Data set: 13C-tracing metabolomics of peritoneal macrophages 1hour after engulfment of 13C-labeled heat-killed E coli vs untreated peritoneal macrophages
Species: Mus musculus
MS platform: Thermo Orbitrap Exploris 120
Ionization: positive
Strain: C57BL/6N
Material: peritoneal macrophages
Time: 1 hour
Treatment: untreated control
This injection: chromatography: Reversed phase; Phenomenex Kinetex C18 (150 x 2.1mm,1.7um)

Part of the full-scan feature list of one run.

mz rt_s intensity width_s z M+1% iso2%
179.064 113 6.0e4 2 - - -
309.131 113 5.8e4 5 - - -
177.127 113 5.2e4 1 - - -
118.528 114 3.4e5 19 - - -
212.165 114 1.7e5 2 - - -
68.994 114 1.3e5 8 - - -
207.159 114 1.3e5 2 - - -
411.304 114 1.3e5 4 - - -
230.175 114 1.1e5 1 - - -
109.524 114 9.3e4 10 - - -
179.106 114 7.1e4 8 - - -
252.157 114 7.1e4 1 - - -
349.198 114 7.0e4 6 - - -
215.128 114 6.6e4 3 - - -
657.236 114 5.9e4 4 - - -
367.209 114 1.1e6 2 1 21 -
110.521 114 3.0e5 13 - - -
349.258 114 2.3e5 2 - - -
371.240 114 2.2e5 2 - - -
111.519 114 2.1e5 13 - - -
77.999 114 1.9e5 55 - - -
152.995 114 1.3e5 14 - - -
251.162 114 9.3e4 2 - - -
401.215 114 6.7e4 5 - - -
397.238 114 6.5e4 7 - - -
792.566 114 5.0e4 7 - - -
327.217 114 4.5e5 2 1 24 -
89.008 114 2.1e5 16 - - -
99.011 114 8.2e4 12 - - -
249.110 114 5.7e4 6 - - -
183.078 114 7.5e5 2 - - -
167.216 114 3.8e5 2 - - -
544.338 114 2.3e5 2 1 29 -
333.425 114 2.3e5 2 - - -
288.641 114 1.9e5 2 - - -
268.063 114 1.6e5 2 - - -
233.078 114 1.1e5 1 - - -
110.018 114 1.1e5 10 - - -
98.510 114 7.4e4 13 - - -
166.714 114 7.2e4 1 - - -
200.237 114 6.2e4 1 - - -
448.291 114 5.3e4 8 - - -
353.194 114 4.9e4 2 - - -
205.060 115 1.4e5 1 - - -
219.195 115 1.3e5 2 - - -
381.188 115 1.1e5 10 - - -
112.967 115 9.8e4 17 - - -
187.729 115 7.8e4 2 - - -
239.127 115 7.4e4 4 - - -
331.418 115 7.4e4 1 - - -
401.266 115 7.1e4 8 - - -
388.342 115 6.0e4 6 - - -
395.222 115 5.0e4 2 - - -
176.071 115 6.7e5 2 - - -
357.088 115 4.9e5 2 1 20 -
399.764 115 4.5e5 8 2 46 -
215.530 115 1.7e5 2 - - -
213.185 115 1.6e5 3 - - -
111.117 115 1.5e5 2 - - -
236.043 115 1.5e5 2 - - -
289.640 115 9.2e4 2 - - -
166.213 115 8.6e4 1 - - -
680.414 115 5.4e4 4 - - -
413.233 115 5.0e4 4 - - -
267.196 115 4.9e4 8 - - -
160.043 115 1.0e6 2 - - -
110.519 115 2.0e5 12 - - -
366.139 115 1.4e5 9 - - -
200.164 115 1.0e5 2 - - -
814.985 115 8.8e4 5 - - -
271.274 115 8.3e4 1 - - -
323.146 115 8.2e4 9 - - -
371.264 115 6.6e4 6 - - -
295.152 116 1.8e5 2 - - -
759.930 116 1.3e5 8 2 91 -
385.183 116 9.2e4 2 - - -
153.993 116 8.7e4 14 - - -
455.225 116 8.2e4 2 - - -
221.115 116 8.0e4 5 - - -
139.112 116 6.0e4 4 - - -
351.178 116 5.5e4 7 - - -
378.745 116 5.4e4 3 - - -
109.522 116 6.8e5 14 - - -
504.307 116 2.6e5 5 1 27 -
289.138 116 2.3e5 4 - - -
367.173 116 2.1e5 3 - - -
301.285 116 2.0e5 2 - - -
528.309 116 2.0e5 4 1 34 -
434.305 116 1.8e5 10 2 58 -
367.269 116 1.5e5 2 - - -
420.764 116 1.3e5 9 - - -
183.138 116 1.1e5 11 - - -
344.215 116 9.1e4 83 - - -
318.300 116 8.0e4 1 - - -
285.290 116 7.5e4 1 - - -
318.191 116 7.5e4 1 - - -
269.139 116 7.4e4 11 - - -
241.143 116 6.0e4 1 - - -
420.259 116 5.9e4 1 - - -
226.180 116 1.2e6 2 1 13 -
